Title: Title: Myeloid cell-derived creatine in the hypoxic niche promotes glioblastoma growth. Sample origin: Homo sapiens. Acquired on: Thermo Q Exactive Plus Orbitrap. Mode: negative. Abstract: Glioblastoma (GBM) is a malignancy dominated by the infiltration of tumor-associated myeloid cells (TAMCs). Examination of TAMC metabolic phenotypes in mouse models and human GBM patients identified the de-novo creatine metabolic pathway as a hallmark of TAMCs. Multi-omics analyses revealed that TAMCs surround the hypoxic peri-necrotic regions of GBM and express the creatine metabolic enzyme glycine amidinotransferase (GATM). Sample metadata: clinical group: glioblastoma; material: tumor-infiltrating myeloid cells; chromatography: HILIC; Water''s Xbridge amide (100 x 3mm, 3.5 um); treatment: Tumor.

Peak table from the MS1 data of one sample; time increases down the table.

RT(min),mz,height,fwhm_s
6.86,353.9881,7.8e4,6
6.86,115.0037,7.7e4,16
6.86,126.9982,7.0e4,10
6.86,498.9898,6.8e4,8
6.86,694.6711,6.8e4,6
6.86,696.0018,6.2e4,6
6.86,438.4854,6.1e4,10
6.86,445.3219,6.0e4,8
6.86,199.9703,6.0e4,12
6.86,491.4886,5.8e4,12
6.86,132.0487,5.6e4,14
6.86,302.9809,5.4e4,8
6.86,496.9935,4.9e4,10
6.86,133.0143,4.8e4,10
6.86,110.9168,4.2e4,10
6.86,443.9904,3.8e4,14
6.86,144.8787,3.7e4,22
6.86,391.9780,3.5e4,16
6.86,215.0329,3.4e4,12
6.86,144.0125,3.2e4,33
6.86,173.9679,2.2e4,16
6.86,148.8729,2.1e4,16
6.89,145.0507,8.0e4,16
6.89,146.0459,7.7e4,14
6.89,171.0776,7.1e4,12
6.89,160.0616,6.9e4,43
6.89,131.0453,5.5e4,8
6.89,100.0403,4.3e4,16
6.89,214.9087,2.1e4,18
6.89,197.9579,2.0e4,16
6.93,148.8639,1.4e5,24
6.93,145.0619,8.8e4,14
6.93,91.0311,8.2e4,14
6.93,159.0857,5.0e4,28
6.93,329.9229,4.4e4,10
6.93,178.9783,4.1e4,18
6.93,108.0293,3.9e4,12
6.93,155.0463,3.8e4,30
6.93,331.9193,3.3e4,28
6.93,170.0460,2.2e4,22
6.93,172.0617,1.8e4,16
6.96,168.8577,1.3e5,14
6.96,184.8317,1.1e5,14
6.96,194.9557,1.1e5,22
6.96,182.8346,1.0e5,12
6.96,166.8607,9.7e4,18
6.96,88.0043,9.4e4,47
6.96,112.0404,9.1e4,128
6.96,174.9643,7.7e4,28
6.96,122.0247,5.3e4,72
6.96,152.8838,5.1e4,16
6.96,256.7673,4.9e4,8
6.96,194.9058,4.0e4,14
6.96,117.9758,3.4e4,24
6.96,181.0719,3.2e4,30
6.96,176.9614,3.0e4,26
6.96,204.8255,2.8e4,26
6.99,131.8900,1.2e5,12
6.99,98.0246,1.0e5,206
6.99,130.9962,6.9e4,14
6.99,220.7994,6.8e4,10
6.99,240.7933,6.8e4,12
6.99,156.0434,6.3e4,18
6.99,258.7644,5.7e4,14
6.99,186.8291,5.6e4,16
6.99,150.8867,5.6e4,16
6.99,302.7462,5.4e4,10
6.99,90.0189,5.4e4,71
6.99,332.6972,5.1e4,10
6.99,254.9387,5.1e4,28
6.99,298.7521,4.2e4,10
6.99,170.8548,3.7e4,12
6.99,149.0608,3.4e4,35
6.99,296.7294,3.2e4,8
6.99,86.0251,3.0e4,51
7.03,135.8948,1.2e5,16
7.03,220.9711,1.2e5,16
7.03,276.9783,1.0e5,10
7.03,154.9338,9.1e4,33
7.03,119.9469,8.4e4,45
7.03,176.9811,7.3e4,43
7.03,127.0513,6.8e4,189
7.03,242.7902,6.2e4,12
7.03,143.0714,5.4e4,158
7.03,119.0420,4.8e4,12
7.03,314.7260,4.8e4,12
7.03,278.7581,4.7e4,8
7.03,132.9002,4.5e4,14
7.03,135.9710,3.1e4,16
7.03,224.8192,2.4e4,10
7.06,169.8342,9.5e4,12
7.06,167.8368,8.5e4,12
7.06,127.0149,8.2e4,84
7.06,172.0981,7.8e4,209
7.06,226.9965,7.5e4,14
7.06,91.0312,7.2e4,24
7.06,241.0307,5.7e4,22
7.06,318.7206,5.4e4,18
7.06,82.9545,4.8e4,10
7.06,137.8919,4.7e4,14
